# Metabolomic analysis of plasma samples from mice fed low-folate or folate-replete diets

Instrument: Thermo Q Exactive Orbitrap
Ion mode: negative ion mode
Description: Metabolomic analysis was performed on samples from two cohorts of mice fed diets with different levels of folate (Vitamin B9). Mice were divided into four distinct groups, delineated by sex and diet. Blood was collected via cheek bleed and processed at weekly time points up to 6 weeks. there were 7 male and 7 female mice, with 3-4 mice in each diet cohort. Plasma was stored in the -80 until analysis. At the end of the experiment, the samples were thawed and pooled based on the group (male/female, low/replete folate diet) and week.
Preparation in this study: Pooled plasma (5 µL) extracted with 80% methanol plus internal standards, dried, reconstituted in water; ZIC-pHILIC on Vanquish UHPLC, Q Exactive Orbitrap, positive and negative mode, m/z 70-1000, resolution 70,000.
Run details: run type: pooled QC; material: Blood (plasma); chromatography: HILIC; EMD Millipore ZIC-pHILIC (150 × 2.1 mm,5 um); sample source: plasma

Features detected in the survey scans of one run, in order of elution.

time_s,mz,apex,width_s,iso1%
658,172.952,3.5e4,10,-
658,221.013,3.3e4,10,-
658,105.020,3.0e4,47,-
658,491.992,1.9e4,16,-
658,113.000,1.8e4,11,-
658,194.083,1.8e4,35,-
660,392.944,7.0e4,12,-
660,384.958,6.8e4,11,-
660,152.072,1.6e4,18,-
661,125.900,1.0e5,18,-
661,462.935,8.6e4,12,-
661,71.014,6.9e4,12,-
661,313.970,6.0e4,13,-
661,258.904,3.3e4,60,-
661,254.914,1.7e4,7,-
661,102.020,1.6e4,13,-
661,125.061,1.5e4,8,-
662,218.911,3.2e4,53,-
662,470.921,2.7e4,11,-
662,238.986,2.2e4,10,-
662,72.993,2.2e4,12,-
662,151.077,1.8e4,35,-
662,176.952,1.6e4,11,-
663,133.055,2.7e4,10,-
663,200.901,2.0e4,44,-
663,137.028,1.9e4,7,-
664,214.940,3.6e4,49,-
664,336.882,2.4e4,33,-
664,245.104,2.3e4,36,-
664,226.109,1.9e4,19,-
664,237.993,1.7e4,7,-
666,78.959,1.2e5,11,-
666,236.930,2.2e4,38,-
666,460.830,2.2e4,29,-
666,221.119,1.8e4,16,-
666,374.866,1.7e4,12,-
666,269.104,1.6e4,24,-
666,180.034,1.5e4,13,-
667,308.058,6.4e4,47,-
667,256.896,4.8e4,36,-
667,274.907,3.1e4,37,-
667,412.826,2.8e4,60,-
667,390.869,2.5e4,24,-
667,154.051,2.1e4,42,-
667,273.884,2.1e4,39,-
667,241.072,2.0e4,7,-
667,166.062,2.0e4,22,-
667,240.890,1.8e4,29,-
667,166.041,1.8e4,12,-
667,210.114,1.8e4,47,-
667,478.840,1.7e4,12,-
667,125.098,1.7e4,18,-
668,312.892,8.7e4,30,27
668,474.844,8.6e4,42,39
668,224.916,6.6e4,63,-
668,136.950,3.3e4,54,-
668,307.996,2.2e4,53,-
668,136.963,2.1e4,31,-
668,281.903,1.9e4,26,-
668,184.098,1.9e4,35,-
668,124.008,1.9e4,38,-
668,278.921,1.9e4,10,-
668,192.912,1.6e4,10,-
668,232.913,1.6e4,11,-
669,196.929,7.2e4,62,-
669,330.903,5.1e4,26,-
669,118.952,4.4e4,56,-
669,176.942,4.2e4,57,-
669,286.014,4.2e4,39,-
669,395.870,3.5e4,47,-
669,473.847,2.8e4,45,-
669,418.849,2.8e4,67,-
669,276.896,2.5e4,26,-
669,258.892,2.4e4,19,-
669,198.919,2.3e4,27,-
669,534.810,2.3e4,54,-
669,236.911,2.0e4,42,-
669,236.174,1.9e4,27,-
669,309.081,1.7e4,7,-
670,158.945,5.3e4,55,-
670,343.065,4.5e4,90,-
670,216.929,3.6e4,27,-
670,508.814,2.7e4,42,-
670,242.104,2.2e4,45,-
670,490.804,1.7e4,6,-
670,216.935,1.7e4,11,-
672,236.922,4.3e4,42,-
672,231.088,2.5e4,74,-
672,192.024,2.1e4,8,-
672,276.903,2.0e4,17,-
672,199.008,1.8e4,8,-
672,194.997,1.7e4,13,-
672,164.984,1.6e4,17,-
673,467.142,1.2e5,75,-
673,411.091,1.0e5,74,-
673,390.951,3.5e4,67,-
673,152.928,2.7e4,49,-
673,294.881,2.6e4,29,-
673,141.056,2.1e4,64,-
673,139.077,2.0e4,20,-
674,78.959,1.2e5,20,-
674,260.911,3.5e4,35,-
674,235.914,2.7e4,19,-
674,223.109,1.6e4,11,-
674,298.878,1.5e4,8,-
675,421.067,4.6e4,16,-
675,200.944,2.1e4,20,-
675,198.992,2.0e4,16,-
675,419.012,1.9e4,38,-
676,195.906,1.4e5,5,-
676,350.862,5.3e4,12,-
676,196.904,5.3e4,6,-
676,338.888,4.1e4,31,-
676,172.970,2.3e4,37,-
676,190.931,2.2e4,11,-
676,214.928,1.9e4,23,-
676,152.072,1.8e4,19,-
676,151.077,1.6e4,12,-
676,94.956,1.5e4,30,-
678,125.900,1.1e5,6,-
678,261.008,3.9e4,17,-
678,438.848,3.1e4,61,-
678,431.836,2.4e4,45,-
678,203.104,2.3e4,7,-
678,239.093,2.2e4,84,-
678,295.889,2.1e4,36,-
678,172.898,1.5e4,24,-
679,229.047,3.3e4,21,-
679,302.929,1.7e4,32,-
679,253.218,1.7e4,13,-
680,141.003,3.0e4,93,-
680,260.893,1.7e4,32,-
680,562.860,1.6e4,16,-
680,105.056,1.5e4,14,-
681,152.987,6.2e4,19,-
681,228.997,3.5e4,11,-
681,264.909,2.4e4,32,-
681,552.820,1.7e4,24,-
681,238.073,1.5e4,11,-
682,311.170,4.2e4,64,-
682,319.900,2.5e4,136,-
682,182.997,2.1e4,24,-
682,181.062,1.8e4,74,-
682,212.094,1.6e4,13,-
682,180.034,1.5e4,6,-
683,207.015,1.0e5,13,-
683,209.935,3.3e4,87,-
683,305.177,2.0e4,60,-
683,97.030,1.9e4,42,-
683,138.056,1.7e4,30,-
683,296.878,1.6e4,20,-
683,126.905,1.6e4,27,-
685,430.837,6.6e4,42,-
685,189.052,4.2e4,13,-
685,164.036,2.8e4,78,-
685,334.874,2.6e4,38,-
685,166.041,2.4e4,8,-
685,371.067,2.2e4,68,-
685,120.046,1.9e4,12,-
685,252.931,1.9e4,24,-
685,436.829,1.9e4,24,-
685,340.885,1.8e4,13,-
685,244.120,1.6e4,20,-
686,545.119,3.2e4,42,-
686,192.920,3.2e4,80,-
686,461.161,3.0e4,81,-
686,203.093,2.2e4,26,-
686,201.136,2.0e4,18,-
686,155.002,1.9e4,27,-
686,239.113,1.9e4,25,-
686,416.873,1.8e4,10,-
686,131.072,1.5e4,10,-
687,127.015,1.7e4,61,-
687,123.046,1.6e4,12,-
687,415.877,1.5e4,11,-
688,385.064,2.0e4,33,-
688,327.986,1.5e4,12,-
689,381.204,2.2e4,13,-
689,93.019,1.9e4,90,-
689,166.958,1.7e4,17,-
689,158.977,1.6e4,5,-
689,259.083,1.6e4,16,-
689,233.067,1.6e4,24,-
691,259.023,6.4e4,11,-
691,468.144,3.4e4,50,-
691,562.859,3.1e4,14,-
691,360.870,3.0e4,62,-
691,139.077,1.9e4,16,-
691,297.154,1.6e4,11,-
692,469.046,4.3e4,12,-
692,172.951,3.9e4,37,-
692,489.068,3.5e4,47,-
692,241.218,2.3e4,60,-
692,251.166,1.9e4,45,-
692,240.144,1.9e4,18,-
693,428.086,5.8e4,11,43
693,203.057,4.0e4,62,-
693,224.094,2.2e4,67,-
693,140.036,2.2e4,24,-
693,412.092,1.8e4,18,-
693,366.888,1.8e4,12,-
694,447.064,6.6e4,11,-
694,303.084,3.6e4,10,-
694,268.902,2.6e4,63,-
694,342.136,2.0e4,49,-
694,192.912,1.7e4,8,-
695,264.909,1.9e4,26,-
695,172.970,1.7e4,7,-
695,432.093,1.6e4,6,-
697,151.077,1.7e4,33,-
698,275.089,3.7e4,7,-
698,150.056,1.8e4,58,-
698,194.083,1.6e4,18,-
699,368.060,1.0e5,12,-
699,95.005,1.9e4,127,-
700,125.900,9.4e4,29,-
700,179.057,2.0e4,11,-
700,281.903,1.8e4,36,-
700,228.916,1.6e4,12,-
701,274.141,1.1e5,11,-
701,302.148,4.8e4,13,-
701,203.093,1.7e4,11,-
703,131.072,2.1e4,10,-
703,153.031,1.7e4,33,-
703,223.109,1.6e4,8,-
704,351.058,8.7e4,11,-
704,327.986,1.6e4,18,-
704,71.014,1.6e4,23,-
704,172.062,1.5e4,20,-
705,149.061,2.1e4,400,-
705,200.944,1.9e4,16,-
705,296.124,1.7e4,11,-
705,155.002,1.6e4,12,-
706,209.031,1.9e4,10,-
706,259.083,1.6e4,7,-
709,252.984,4.1e4,10,-
709,125.098,1.5e4,12,-
710,260.929,2.5e4,50,-
710,250.037,2.2e4,61,-
710,366.887,2.2e4,18,-
710,244.120,1.8e4,18,-
710,269.104,1.8e4,57,-
710,138.056,1.6e4,7,-
710,172.898,1.5e4,11,-
711,78.959,5.7e4,29,-
711,146.046,2.6e4,17,-
711,377.984,2.6e4,62,-
711,246.992,1.8e4,12,-
711,158.977,1.7e4,35,-
711,200.901,1.5e4,8,-
712,148.962,3.2e4,72,-
712,172.971,2.4e4,24,-
712,253.218,1.9e4,43,-
712,236.174,1.9e4,23,-
712,273.884,1.9e4,17,-
712,144.067,1.6e4,11,-
713,125.900,9.9e4,16,-
713,212.939,2.2e4,65,-
713,391.909,1.8e4,23,-
713,196.099,1.6e4,30,-
715,172.952,3.2e4,11,-
715,200.174,2.2e4,115,-
715,167.054,1.8e4,12,-
715,184.098,1.8e4,27,-
715,282.253,1.6e4,11,-
715,120.046,1.6e4,11,-
716,99.020,1.7e4,24,-
717,192.912,2.5e4,7,-
717,222.927,2.3e4,37,-
718,136.008,3.9e4,14,-
718,200.969,2.2e4,8,-
718,126.905,1.6e4,14,-
719,79.957,3.5e4,36,-
719,396.838,2.2e4,23,-
719,268.072,2.1e4,29,-
719,221.952,2.1e4,12,-
719,295.889,1.7e4,19,-
721,138.942,3.4e4,135,-
721,168.982,2.7e4,16,-
721,436.829,2.6e4,35,-
721,360.870,2.0e4,8,-
721,194.083,1.8e4,13,-
721,132.031,1.8e4,20,-
721,385.064,1.7e4,16,-
721,170.102,1.6e4,8,-
721,383.984,1.6e4,23,-
721,250.907,1.6e4,10,-
721,432.849,1.6e4,7,-
721,198.078,1.5e4,30,-
721,122.073,1.5e4,37,-
722,140.979,7.4e4,167,-
722,234.929,2.4e4,11,-
722,498.833,2.1e4,14,-
722,113.000,1.9e4,31,-
722,231.088,1.8e4,20,-
722,239.112,1.7e4,16,-
722,381.204,1.7e4,30,-
722,199.008,1.6e4,30,-
722,618.158,1.6e4,7,-
722,72.970,1.6e4,12,-
723,94.984,3.1e4,27,-
723,184.969,3.0e4,68,-
723,313.005,2.2e4,25,-
723,125.025,2.2e4,93,-
723,114.902,2.0e4,16,-
723,99.009,1.9e4,55,-
723,139.040,1.8e4,25,-
723,197.083,1.7e4,48,-
723,171.031,1.6e4,17,-
723,242.177,1.5e4,17,-
724,611.149,9.0e4,12,-
724,305.070,2.8e4,11,-
724,308.073,2.3e4,7,-
724,99.020,2.0e4,7,-
724,196.937,1.8e4,65,-
724,159.103,1.7e4,6,-
724,221.119,1.7e4,39,-
724,297.244,1.5e4,24,-
725,617.156,7.1e4,13,-
725,328.880,3.0e4,59,-
726,328.926,7.1e4,69,-
726,294.904,3.5e4,54,-
726,190.931,1.9e4,33,-
726,274.926,1.7e4,24,-
728,125.900,8.7e4,19,-
728,172.966,3.1e4,8,-
728,327.986,1.7e4,10,-
728,91.040,1.5e4,8,-
729,210.973,7.6e4,17,-
729,225.797,1.8e4,12,-
729,305.995,1.8e4,14,-
729,139.077,1.7e4,17,-
729,269.213,1.7e4,51,-
729,166.062,1.6e4,11,-
729,180.067,1.6e4,14,-
729,225.150,1.5e4,12,-
730,287.954,6.3e4,16,-
730,289.950,3.1e4,16,-
730,270.940,3.0e4,16,-
730,348.917,2.2e4,13,-
730,172.918,2.2e4,47,-
730,136.950,1.7e4,5,-
731,172.952,2.8e4,10,-
731,209.977,1.9e4,16,-
731,198.078,1.7e4,7,-
731,152.072,1.5e4,12,-
732,366.928,1.0e5,14,-
732,172.951,3.5e4,18,-
732,373.040,2.7e4,7,-
732,138.988,2.3e4,135,-
732,245.067,2.2e4,74,-
732,412.092,1.8e4,7,-
734,325.185,4.0e4,22,-
734,365.932,2.7e4,12,-
734,221.083,2.1e4,26,-
734,508.813,1.7e4,8,-
734,140.036,1.6e4,13,-
734,151.077,1.6e4,13,-
734,163.025,1.6e4,10,-
735,484.881,1.3e5,5,21
735,135.945,1.1e5,16,-
735,414.877,7.6e4,7,-
735,562.859,5.0e4,6,-
735,473.847,4.8e4,5,-
735,340.932,3.8e4,8,-
735,254.884,3.7e4,7,-
735,444.906,3.1e4,12,-
735,262.954,2.2e4,7,-
735,416.873,1.8e4,7,-
735,226.109,1.7e4,16,-
736,335.903,8.8e4,166,-
736,200.987,7.4e4,26,-
736,137.941,5.2e4,11,-
736,395.870,4.3e4,5,-
736,408.900,3.4e4,11,-
736,284.268,2.5e4,66,-
736,419.012,2.0e4,13,-
737,136.940,7.6e4,5,-
737,374.857,3.9e4,18,-
737,264.899,3.7e4,17,-
737,238.901,3.4e4,30,-
737,504.858,2.9e4,9,-
737,114.902,2.1e4,31,-
738,408.871,1.2e5,9,-
738,236.912,1.2e5,18,-
738,125.900,8.8e4,9,-
738,271.925,7.6e4,9,26
738,452.878,7.1e4,11,32
738,192.911,6.8e4,14,-
738,272.922,6.7e4,12,-
738,334.865,5.3e4,18,-
738,312.882,4.1e4,9,-
738,242.905,3.1e4,12,-
738,440.874,2.8e4,38,-
738,214.931,2.7e4,12,-
738,398.806,2.5e4,7,-
740,308.049,1.3e5,14,-
740,156.927,7.6e4,8,-
740,286.004,5.9e4,14,-
740,434.867,5.0e4,7,-
